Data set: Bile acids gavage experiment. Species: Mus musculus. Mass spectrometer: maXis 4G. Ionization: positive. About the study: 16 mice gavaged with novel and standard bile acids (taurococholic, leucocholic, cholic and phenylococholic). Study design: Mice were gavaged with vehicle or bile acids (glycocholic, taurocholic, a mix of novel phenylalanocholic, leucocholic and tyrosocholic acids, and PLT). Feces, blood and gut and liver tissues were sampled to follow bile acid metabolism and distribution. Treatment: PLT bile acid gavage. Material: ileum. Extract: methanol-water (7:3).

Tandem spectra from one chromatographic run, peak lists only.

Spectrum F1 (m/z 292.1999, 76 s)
main peaks, over 15%: m/z 91.056,119.051,147.047
other peaks, up to 15%: m/z 148.052,198.931,204.107,209.948,224.890,227.889,234.958

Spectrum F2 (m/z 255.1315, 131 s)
main peaks, over 15%: m/z 198.932,208.928,216.941,234.950,252.952
other peaks, up to 15%: m/z 174.981,180.920,185.911,200.922,204.949

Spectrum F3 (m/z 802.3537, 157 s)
main peaks, over 15%: m/z 185.092,213.087,242.148,326.171,344.150,454.228,459.177,477.188,568.273,802.353

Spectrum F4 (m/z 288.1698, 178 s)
main peaks, over 15%: m/z 129.072,156.083,167.073,168.079,169.078,183.092
other peaks, up to 15%: m/z 144.078,154.067,184.094,234.948

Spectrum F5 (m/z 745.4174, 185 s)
main peaks, over 15%: m/z 745.417
other peaks, up to 15%: m/z 147.079,211.139,243.132,248.132,253.161,325.178,382.200,399.230,470.303

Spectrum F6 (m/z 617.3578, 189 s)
main peaks, over 15%: m/z 225.125,253.165,399.237,617.362
other peaks, up to 15%: m/z 86.102,115.091,243.130,400.240,555.361,599.343

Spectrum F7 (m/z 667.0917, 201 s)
main peaks, over 15%: m/z 143.123,187.073,227.069,245.078,258.108,288.119,316.115,317.121,387.150,388.157

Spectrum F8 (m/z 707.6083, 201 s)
main peaks, over 15%: m/z 106.055,129.106,187.074,217.083,227.064,245.082,288.118,316.112,317.117,387.155

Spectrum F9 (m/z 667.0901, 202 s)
main peaks, over 15%: m/z 143.119,227.068,245.078,288.116,316.117,317.115,387.152
other peaks, up to 15%: m/z 130.054,247.135,258.103

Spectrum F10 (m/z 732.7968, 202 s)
main peaks, over 15%: m/z 102.063,106.051,129.105,183.150,217.084,226.116,240.136,244.130,313.189
other peaks, up to 15%: m/z 159.078

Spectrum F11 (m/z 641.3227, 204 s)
main peaks, over 15%: m/z 84.087,106.056,129.107,130.067,213.086,226.121
other peaks, up to 15%: m/z 126.058,191.088,195.156,203.102

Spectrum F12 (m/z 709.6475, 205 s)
main peaks, over 15%: m/z 106.054,129.104,183.150,185.095,213.082,216.132,217.081,226.115,240.094,244.128

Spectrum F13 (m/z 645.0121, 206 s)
main peaks, over 15%: m/z 84.052,129.102,157.098,184.100,204.086,229.154,353.130,481.354,550.447,645.021

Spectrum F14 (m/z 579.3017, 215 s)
main peaks, over 15%: m/z 129.106,173.058,187.107,215.104,226.155,244.130,325.223,387.151,472.274,473.266

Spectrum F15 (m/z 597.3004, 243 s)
main peaks, over 15%: m/z 221.132,222.132,331.160
other peaks, up to 15%: m/z 129.102,173.053,173.137,214.119,233.071,276.167,332.169

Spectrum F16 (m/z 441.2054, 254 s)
main peaks, over 15%: m/z 145.030,177.053
other peaks, up to 15%: m/z 117.044,134.054,144.999,146.032,178.042,179.074,213.116,291.136

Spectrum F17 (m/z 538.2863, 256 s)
main peaks, over 15%: m/z 148.004,502.247
other peaks, up to 15%: m/z 129.102,181.093,293.855,335.155,377.201,395.247,503.254,520.262

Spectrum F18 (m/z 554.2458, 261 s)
main peaks, over 15%: m/z 536.230,537.239,554.243
other peaks, up to 15%: m/z 148.005,500.209,518.224,519.221,536.151,538.246,552.233

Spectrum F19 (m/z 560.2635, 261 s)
main peaks, over 15%: m/z 560.261
other peaks, up to 15%: m/z 136.080,167.088,181.100,322.137,414.317,518.237,524.252,557.241,558.239

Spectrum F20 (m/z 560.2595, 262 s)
main peaks, over 15%: m/z 558.246,560.257
other peaks, up to 15%: m/z 120.088,197.138,203.103,326.176,334.856,384.094,536.222,558.164

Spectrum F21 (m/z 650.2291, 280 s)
main peaks, over 15%: m/z 554.245,555.249
other peaks, up to 15%: m/z 556.256,558.240,572.259,573.255

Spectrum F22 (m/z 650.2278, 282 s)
main peaks, over 15%: m/z 554.244,555.245
other peaks, up to 15%: m/z 554.178,556.246,572.254,573.260

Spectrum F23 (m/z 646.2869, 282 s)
main peaks, over 15%: m/z 554.242,555.252
other peaks, up to 15%: m/z 556.243,560.255,572.257

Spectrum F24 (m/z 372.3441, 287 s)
main peaks, over 15%: m/z 216.197,372.344
other peaks, up to 15%: m/z 117.078,130.941,161.095,184.205,198.183,202.220,231.073,274.131

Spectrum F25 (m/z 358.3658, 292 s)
main peaks, over 15%: m/z 202.217,356.346,358.365
other peaks, up to 15%: m/z 184.206,190.894,200.184,200.204,203.220,337.208,338.871

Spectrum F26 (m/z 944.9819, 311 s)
main peaks, over 15%: m/z 136.076,175.034,181.095,187.144,246.104,394.747,639.137,780.023,815.023,944.991

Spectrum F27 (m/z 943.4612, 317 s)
main peaks, over 15%: m/z 136.074,216.100,235.092,244.096,319.197,357.151,358.135,450.232,470.220,709.344

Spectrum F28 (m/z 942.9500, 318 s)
main peaks, over 15%: m/z 101.074,120.081,235.089,244.090,319.202,357.142,471.232,571.271,709.333,710.348

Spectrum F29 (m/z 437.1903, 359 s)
main peaks, over 15%: m/z 437.185
other peaks, up to 15%: m/z 104.104,158.071,204.930,208.080,265.039,286.053,298.837,308.899,332.940

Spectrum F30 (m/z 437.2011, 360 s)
main peaks, over 15%: m/z 437.203
other peaks, up to 15%: m/z 107.092,119.086,185.016,259.108,283.098,303.046,303.071,303.127,304.137
